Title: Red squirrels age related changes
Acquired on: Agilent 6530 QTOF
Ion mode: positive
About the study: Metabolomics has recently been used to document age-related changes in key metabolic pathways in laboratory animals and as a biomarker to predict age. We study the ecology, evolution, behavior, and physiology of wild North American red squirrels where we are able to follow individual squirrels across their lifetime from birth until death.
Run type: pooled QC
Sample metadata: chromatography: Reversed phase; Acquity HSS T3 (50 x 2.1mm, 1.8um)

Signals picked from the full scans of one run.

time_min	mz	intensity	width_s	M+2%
0.60	322.811	4.7e3	2	-
0.60	380.770	4.0e3	2	-
0.60	120.004	3.0e3	3	-
0.61	716.661	2.4e3	3	-
0.62	844.591	4.1e3	3	-
0.62	846.587	3.7e3	3	-
0.62	904.542	3.5e3	2	-
0.62	786.630	3.0e3	3	-
0.62	788.624	2.4e3	3	-
0.64	273.100	1.2e4	3	-
0.64	220.043	9.4e3	3	-
0.64	263.058	9.2e3	3	-
0.64	83.003	7.3e3	2	-
0.64	114.045	6.9e3	3	-
0.64	168.041	5.5e3	3	-
0.64	316.089	4.1e3	2	-
0.65	241.080	9.7e3	2	-
0.65	175.037	4.0e3	3	-
0.65	163.038	3.3e3	3	-
0.65	183.063	2.7e3	2	-
0.65	231.122	2.6e3	2	-
0.65	318.044	1.2e4	3	-
0.65	150.054	1.1e4	3	-
0.65	320.207	1.0e4	3	-
0.65	129.044	6.7e3	3	-
0.65	145.028	6.3e3	3	-
0.65	127.019	3.9e3	3	-
0.65	172.036	3.4e3	3	-
0.65	85.009	3.1e3	3	-
0.65	200.962	2.4e3	3	-
0.66	90.035	1.2e4	3	-
0.66	254.051	1.1e4	2	-
0.66	325.092	4.0e3	3	-
0.67	222.166	7.3e3	2	-
0.68	427.077	1.3e4	2	-
0.68	423.046	1.2e4	2	-
0.68	594.183	8.0e3	2	-
0.68	471.044	4.4e3	3	-
0.68	689.203	3.6e3	3	-
0.70	192.041	2.4e3	4	-
0.71	141.064	2.7e3	3	-
0.72	254.103	7.6e3	4	-
0.72	212.972	2.9e3	3	-
0.73	405.005	4.7e3	2	-
0.73	65.003	3.5e3	3	-
0.73	73.026	3.3e3	4	-
0.73	90.053	2.7e3	5	-
0.74	439.040	7.8e3	4	-
0.74	417.056	6.6e3	5	-
0.74	160.094	6.3e3	6	-
0.74	316.936	4.4e3	5	-
0.74	163.109	3.1e3	6	-
0.74	373.017	3.0e3	5	-
0.74	494.968	2.8e3	4	-
0.74	250.152	2.4e3	4	-
0.75	665.013	9.8e3	3	-
0.75	472.988	9.4e3	3	-
0.75	175.111	9.1e3	6	-
0.75	258.978	8.7e3	4	-
0.75	230.987	8.6e3	4	-
0.75	139.002	7.4e3	3	-
0.75	258.109	6.3e3	2	-
0.75	643.032	6.1e3	3	-
0.75	686.997	6.0e3	3	-
0.75	157.011	5.9e3	8	-
0.75	252.969	5.5e3	4	-
0.75	235.161	5.4e3	5	-
0.75	147.026	5.3e3	5	-
0.75	901.006	4.1e3	2	-
0.75	879.024	3.2e3	3	-
0.75	708.980	3.2e3	3	-
0.75	310.110	2.9e3	4	-
0.75	259.097	2.8e3	3	-
0.75	466.980	2.5e3	4	-
0.75	267.057	2.3e3	5	-
0.75	407.039	3.8e3	3	-
0.75	114.063	3.7e3	5	-
0.75	334.962	2.7e3	3	-
0.76	356.946	2.8e3	4	-
0.77	139.044	3.3e3	4	-
0.77	257.147	2.5e3	4	-
0.78	157.042	3.9e3	5	-
0.78	315.078	3.4e3	11	-
0.78	173.041	2.5e3	5	-
0.80	132.987	3.5e3	5	-
0.81	236.149	2.8e3	7	-
0.81	114.065	2.6e3	10	-
0.81	102.053	2.3e3	12	-
0.82	160.130	1.1e4	4	-
0.82	293.097	7.9e3	10	-
0.82	125.985	2.8e3	5	-
0.84	276.108	4.0e3	12	-
0.85	308.104	4.2e3	6	-
0.85	170.036	2.8e3	5	-
0.86	267.060	2.9e3	6	-
0.86	146.043	2.7e3	7	-
0.86	170.079	2.5e3	5	-
0.87	164.920	3.7e3	12	-
0.87	113.026	3.3e3	5	-
0.87	162.057	3.1e3	5	-
